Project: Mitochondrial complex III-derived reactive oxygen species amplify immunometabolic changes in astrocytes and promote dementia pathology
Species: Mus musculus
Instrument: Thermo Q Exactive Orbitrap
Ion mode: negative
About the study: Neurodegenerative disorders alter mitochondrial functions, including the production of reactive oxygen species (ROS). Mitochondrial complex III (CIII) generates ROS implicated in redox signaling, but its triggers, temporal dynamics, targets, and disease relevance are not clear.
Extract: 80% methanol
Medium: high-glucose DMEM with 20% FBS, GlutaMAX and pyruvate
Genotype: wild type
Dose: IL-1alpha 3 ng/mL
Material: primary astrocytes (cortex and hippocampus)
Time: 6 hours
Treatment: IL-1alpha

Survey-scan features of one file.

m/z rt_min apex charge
106.923 10.40 1.4e5 -
331.479 10.40 1.2e5 -
246.982 10.40 1.1e5 -
498.989 10.40 1.1e5 -
199.970 10.40 9.2e4 -
221.924 10.40 8.8e4 -
836.671 10.40 7.2e4 -
89.970 10.42 5.0e5 -
197.973 10.42 4.5e5 -
301.982 10.42 2.5e5 -
199.019 10.42 2.1e5 -
108.920 10.42 2.1e5 -
356.982 10.42 1.7e5 -
462.988 10.42 1.6e5 -
695.331 10.42 1.3e5 -
136.880 10.42 1.3e5 -
227.103 10.42 1.1e5 -
82.972 10.42 1.0e5 -
127.943 10.42 1.0e5 -
836.005 10.42 1.0e5 -
407.987 10.42 9.4e4 -
383.484 10.42 7.0e4 -
287.911 10.42 6.6e4 -
277.931 10.42 5.0e4 -
197.022 10.44 6.0e5 -
217.930 10.44 5.4e5 1
124.000 10.44 4.3e5 -
101.072 10.44 2.9e5 -
123.999 10.44 2.1e5 -
250.945 10.44 1.2e5 -
464.985 10.44 9.7e4 -
461.990 10.44 8.9e4 -
145.107 10.46 5.9e5 -
326.064 10.46 3.4e5 -
364.118 10.46 2.3e5 -
159.984 10.46 1.8e5 -
220.938 10.46 1.6e5 -
838.002 10.46 1.5e5 -
696.661 10.46 1.2e5 -
316.080 10.46 9.9e4 -
244.976 10.46 6.3e4 -
250.093 10.48 5.7e5 -
145.049 10.48 4.3e5 -
125.946 10.48 2.6e5 -
499.051 10.48 2.4e5 -
354.985 10.48 1.6e5 -
218.940 10.48 1.6e5 -
521.032 10.48 1.5e5 -
837.338 10.48 1.5e5 -
128.048 10.48 1.5e5 -
409.985 10.48 1.4e5 -
299.985 10.48 1.2e5 -
213.017 10.48 6.9e4 -
337.125 10.48 4.2e4 -
112.985 10.50 5.3e5 -
160.061 10.50 4.4e5 -
270.076 10.50 4.1e5 -
330.481 10.50 3.1e5 -
129.019 10.50 2.7e5 -
156.931 10.50 2.6e5 -
80.975 10.50 2.4e5 -
166.975 10.50 2.0e5 -
71.013 10.50 1.9e5 -
188.104 10.50 1.7e5 -
303.979 10.50 1.7e5 -
328.061 10.50 1.3e5 -
693.332 10.50 1.2e5 -
413.134 10.50 6.1e4 -
188.067 10.50 5.0e4 -
251.945 10.52 5.5e5 -
74.940 10.52 5.2e5 -
234.931 10.52 4.5e5 -
290.088 10.52 4.3e5 -
123.949 10.52 2.6e5 -
328.484 10.52 1.8e5 -
250.976 10.52 1.7e5 -
142.038 10.52 1.6e5 -
203.008 10.52 1.5e5 -
382.074 10.52 1.3e5 -
499.655 10.52 1.2e5 -
289.116 10.52 9.0e4 -
241.005 10.52 6.7e4 -
106.981 10.52 4.2e4 -
101.072 10.54 4.7e5 -
96.987 10.54 4.5e5 -
199.001 10.54 3.9e5 -
417.060 10.54 3.5e5 1
329.482 10.54 2.3e5 -
543.000 10.54 2.2e5 -
273.000 10.54 2.0e5 -
84.045 10.54 1.8e5 -
153.937 10.54 1.5e5 -
182.035 10.54 1.5e5 -
327.485 10.54 1.4e5 -
286.977 10.54 1.4e5 -
330.019 10.54 1.3e5 -
418.000 10.54 1.3e5 -
185.981 10.54 1.2e5 -
328.962 10.54 1.2e5 -
205.005 10.54 6.5e4 -
145.051 10.56 4.9e5 -
132.868 10.56 3.6e5 -
178.978 10.56 3.4e5 -
231.098 10.56 3.3e5 -
203.020 10.56 3.1e5 -
328.022 10.56 2.7e5 -
72.993 10.56 1.8e5 -
164.012 10.56 1.4e5 -
291.131 10.56 1.2e5 -
135.884 10.56 1.2e5 -
460.991 10.56 7.4e4 -
207.009 10.56 6.8e4 -
381.000 10.56 5.6e4 -
311.912 10.58 3.3e5 -
412.072 10.58 2.8e5 -
97.041 10.58 1.6e5 -
170.045 10.58 1.5e5 -
292.058 10.58 1.5e5 -
694.665 10.58 1.5e5 -
258.975 10.58 1.5e5 -
139.003 10.58 1.4e5 -
356.915 10.58 1.3e5 -
836.005 10.58 1.0e5 -
125.001 10.58 1.0e5 -
260.917 10.58 1.0e5 -
351.074 10.58 1.0e5 -
292.945 10.58 8.0e4 -
227.913 10.60 2.9e5 -
168.043 10.60 2.7e5 -
349.076 10.60 1.8e5 -
130.884 10.60 1.5e5 -
357.981 10.60 1.2e5 -
205.931 10.60 1.2e5 -
838.667 10.60 9.5e4 -
255.938 10.60 9.2e4 -
268.901 10.60 8.5e4 -
91.967 10.60 8.0e4 -
154.993 10.60 7.7e4 -
155.911 10.62 5.1e5 -
219.033 10.62 4.2e5 -
260.979 10.62 3.7e5 -
134.865 10.62 3.1e5 -
225.915 10.62 2.9e5 -
258.982 10.62 2.5e5 -
170.833 10.62 1.8e5 -
275.935 10.62 1.7e5 -
128.896 10.62 1.7e5 -
168.836 10.62 1.2e5 -
155.934 10.62 1.2e5 -
205.017 10.62 9.9e4 -
416.178 10.62 9.8e4 -
210.939 10.62 7.1e4 -
257.924 10.64 2.0e5 -
158.939 10.64 9.9e4 -
140.872 10.64 8.8e4 -
837.338 10.64 4.8e4 -
136.877 10.66 3.4e5 -
128.887 10.66 1.5e5 -
173.957 10.66 7.3e4 -
158.909 10.66 7.3e4 -
239.924 10.66 6.0e4 -
138.875 10.68 3.6e5 -
286.880 10.68 2.5e5 -
128.897 10.68 1.4e5 -
235.931 10.68 9.3e4 -
232.979 10.68 7.2e4 -
433.895 10.68 6.8e4 -
302.928 10.68 6.7e4 -
132.881 10.68 5.8e4 -
160.842 10.68 5.7e4 -
257.979 10.68 5.2e4 -
128.898 10.68 5.2e4 -
695.996 10.68 4.7e4 -
276.931 10.70 5.3e5 -
200.951 10.70 1.3e5 -
136.881 10.70 1.1e5 -
434.892 10.70 1.1e5 -
144.870 10.70 6.0e4 -
379.909 10.70 5.5e4 -
346.891 10.72 3.5e5 1
128.887 10.72 1.5e5 -
380.905 10.72 1.1e5 -
178.874 10.72 5.1e4 -
288.877 10.74 2.1e5 -
150.034 10.74 8.8e4 -
99.926 10.74 7.6e4 -
151.051 10.74 4.1e4 -
253.941 10.76 3.1e5 -
633.976 10.76 1.4e5 -
159.905 10.76 9.4e4 -
157.908 10.78 4.2e5 -
113.036 10.78 4.0e5 -
264.108 10.78 3.8e5 -
756.024 10.78 1.9e5 1
259.920 10.78 1.5e5 -
105.019 10.78 1.4e5 -
166.029 10.78 1.4e5 -
635.973 10.78 1.3e5 -
315.904 10.78 1.3e5 -
154.915 10.78 1.2e5 -
